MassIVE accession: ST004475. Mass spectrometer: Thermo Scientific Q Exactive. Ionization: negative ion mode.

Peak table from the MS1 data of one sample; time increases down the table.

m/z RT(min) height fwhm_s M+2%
657.124 7.59 6.0e4 11 -
330.054 7.59 5.3e4 14 -
413.170 7.59 3.8e4 21 -
275.114 7.59 3.7e4 66 -
203.056 7.60 6.6e4 27 -
288.066 7.60 6.5e4 11 -
297.243 7.60 4.3e4 176 -
279.035 7.61 1.3e5 8 -
254.078 7.61 4.4e4 11 -
241.012 7.61 3.9e4 9 -
71.014 7.62 3.1e5 12 -
272.089 7.62 2.9e5 13 -
141.071 7.62 2.7e5 5 -
321.087 7.62 1.6e5 23 -
118.014 7.62 1.0e5 11 -
307.074 7.62 1.0e5 13 -
159.011 7.62 7.6e4 9 -
235.991 7.62 4.4e4 10 -
301.166 7.62 4.2e4 41 -
278.038 7.62 3.4e4 9 -
353.149 7.62 3.3e4 28 -
236.988 7.63 1.7e5 11 -
333.155 7.63 4.3e4 35 -
111.947 7.64 5.4e4 18 -
344.032 7.64 5.4e4 12 -
224.068 7.64 5.2e4 17 -
206.942 7.64 3.4e4 116 -
350.040 7.65 1.8e5 21 -
679.106 7.65 5.0e4 11 -
276.029 7.65 4.2e4 11 -
305.056 7.65 4.0e4 16 -
79.957 7.66 1.6e5 30 -
72.993 7.66 1.4e5 15 -
410.062 7.66 1.0e5 17 -
312.172 7.67 3.5e4 101 -
141.070 7.68 3.3e5 21 -
307.075 7.68 6.3e4 9 -
105.961 7.68 4.8e4 125 -
133.033 7.68 3.6e4 7 -
140.964 7.69 3.3e5 2 -
141.072 7.69 1.6e5 4 -
95.952 7.69 1.2e5 26 -
100.004 7.69 9.2e4 32 -
123.859 7.69 5.1e4 10 -
410.563 7.69 3.9e4 12 -
186.104 7.70 1.8e5 196 -
432.043 7.71 7.8e4 20 -
372.022 7.71 5.2e4 21 -
184.098 7.71 4.3e4 123 -
140.963 7.72 3.0e5 7 -
125.950 7.72 4.5e4 22 -
88.040 7.73 1.1e5 35 -
303.145 7.78 3.7e4 104 -
185.155 7.79 3.4e4 149 -
140.963 7.81 3.2e5 5 -
141.071 7.83 3.2e5 11 -
125.855 7.83 3.8e4 5 -
267.066 7.83 3.5e4 7 -
83.001 7.83 3.3e4 5 -
123.946 7.84 7.4e4 17 -
125.945 7.84 5.6e4 13 -
140.963 7.87 3.2e5 2 -
123.858 7.87 7.6e4 11 -
125.854 7.87 6.0e4 4 -
142.051 7.91 4.9e4 31 -
160.061 7.92 3.8e5 15 -
141.071 7.93 2.9e5 3 -
112.041 7.93 9.9e4 51 -
606.074 7.95 1.8e5 13 -
302.534 7.95 9.1e4 13 -
182.043 7.95 4.8e4 10 -
219.562 7.95 4.5e4 13 -
148.906 7.96 3.2e5 62 -
140.963 7.96 3.1e5 16 -
123.858 7.96 7.7e4 15 -
125.855 7.96 5.9e4 15 -
83.001 7.96 4.7e4 14 -
140.963 7.99 1.7e5 6 -
394.135 8.01 4.5e4 8 -
123.858 8.02 7.0e4 4 -
125.855 8.02 5.4e4 4 -
132.966 8.02 4.8e4 4 -
125.946 8.02 4.8e4 9 -
83.001 8.02 4.2e4 4 -
141.071 8.04 3.1e5 7 -
179.038 8.08 1.6e5 7 -
382.550 8.09 3.2e5 12 -
270.942 8.09 5.3e4 36 -
162.960 8.09 3.9e4 36 -
155.874 8.10 3.3e5 48 -
141.071 8.10 2.3e5 5 -
157.872 8.12 1.3e5 47 -
179.038 8.13 1.7e5 5 -
246.981 8.13 1.4e5 85 -
242.176 8.13 8.5e4 133 -
141.071 8.14 3.4e5 7 -
157.871 8.14 8.8e4 24 -
123.946 8.14 8.2e4 9 -
125.945 8.14 6.4e4 9 -
204.971 8.16 1.3e5 41 -
226.801 8.17 8.9e4 51 -
123.858 8.17 8.8e4 19 -
159.869 8.17 4.6e4 45 -
132.965 8.17 3.9e4 22 -
221.800 8.18 1.9e5 44 -
181.009 8.18 1.1e5 88 -
217.108 8.18 4.3e4 13 -
212.835 8.19 2.0e5 51 -
214.833 8.19 1.7e5 53 -
143.991 8.19 1.5e5 86 -
328.984 8.19 5.2e4 42 -
133.064 8.19 3.5e4 18 -
223.798 8.21 2.0e5 40 -
216.830 8.21 5.4e4 45 -
125.855 8.22 6.6e4 21 -
352.946 8.22 3.8e4 35 -
228.932 8.22 3.7e4 36 -
101.981 8.22 3.4e4 43 -
243.027 8.23 4.6e4 11 -
138.860 8.24 3.4e4 47 -
84.028 8.25 1.3e5 195 -
286.974 8.25 6.8e4 80 -
176.984 8.25 3.6e4 151 -
140.963 8.26 3.7e5 13 -
173.956 8.26 2.6e5 57 -
215.838 8.27 2.8e5 68 -
224.803 8.27 1.9e5 54 -
225.796 8.27 1.0e5 42 -
413.124 8.27 9.5e4 5 -
403.556 8.28 1.6e5 6 -
206.058 8.28 8.2e4 5 -
83.000 8.28 4.9e4 18 -
140.964 8.29 2.9e5 5 -
155.066 8.29 3.9e4 60 -
174.012 8.29 3.3e4 9 -
304.115 8.30 1.2e5 8 -
111.009 8.30 5.7e4 14 -
116.973 8.30 4.5e4 82 -
247.843 8.30 4.5e4 45 -
271.998 8.31 8.9e4 65 -
141.070 8.32 3.6e5 6 -
335.065 8.32 6.5e4 9 -
247.119 8.32 3.4e4 160 -
613.140 8.33 5.7e4 6 -
203.067 8.33 3.8e4 7 -
151.026 8.36 1.0e5 62 -
83.001 8.36 5.7e4 24 -
141.071 8.37 3.3e5 5 -
270.003 8.37 2.4e5 71 -
189.040 8.37 5.5e4 10 -
136.862 8.37 5.4e4 54 -
217.108 8.37 4.9e4 53 -
124.899 8.37 3.6e4 37 -
179.038 8.38 1.7e5 13 -
282.948 8.38 8.2e4 8 -
245.845 8.38 5.3e4 45 -
276.931 8.38 3.5e4 13 -
118.942 8.39 6.5e4 7 -
194.928 8.39 4.5e4 5 -
120.020 8.39 4.2e4 69 -
98.956 8.40 2.7e5 7 -
178.963 8.40 1.4e5 7 -
571.068 8.40 1.1e5 7 -
216.909 8.40 7.6e4 4 -
97.959 8.40 4.7e4 6 -
260.873 8.40 4.7e4 5 -
238.891 8.40 4.2e4 5 -
141.071 8.41 3.6e5 4 -
200.945 8.41 2.1e5 7 -
134.866 8.41 2.0e5 56 -
565.048 8.41 1.8e5 8 -
136.863 8.41 1.7e5 50 -
106.041 8.41 1.6e5 95 -
236.879 8.41 5.8e4 45 -
98.964 8.41 4.9e4 7 -
134.865 8.42 3.4e5 53 -
103.957 8.42 2.2e5 55 -
180.924 8.42 1.1e5 45 -
238.877 8.42 5.5e4 45 -
83.050 8.43 3.9e4 11 -
140.963 8.45 3.1e5 2 -
175.025 8.45 5.6e4 11 -
78.959 8.46 3.2e5 17 -
149.945 8.46 3.1e5 55 -
123.858 8.46 8.1e4 18 -
189.052 8.46 7.3e4 8 -
125.854 8.46 6.6e4 18 -
182.922 8.46 3.8e4 32 -
140.963 8.47 3.5e5 3 -
179.038 8.47 1.8e5 11 -
217.836 8.47 1.2e5 65 -
105.955 8.47 1.0e5 53 -
92.025 8.48 8.9e4 64 -
123.947 8.49 8.6e4 22 -
125.945 8.50 5.9e4 8 -
141.071 8.55 3.3e5 4 -
154.947 8.55 5.6e4 112 -
347.059 8.55 3.5e4 10 -
383.548 8.57 4.7e4 4 -
346.056 8.59 3.4e5 11 -
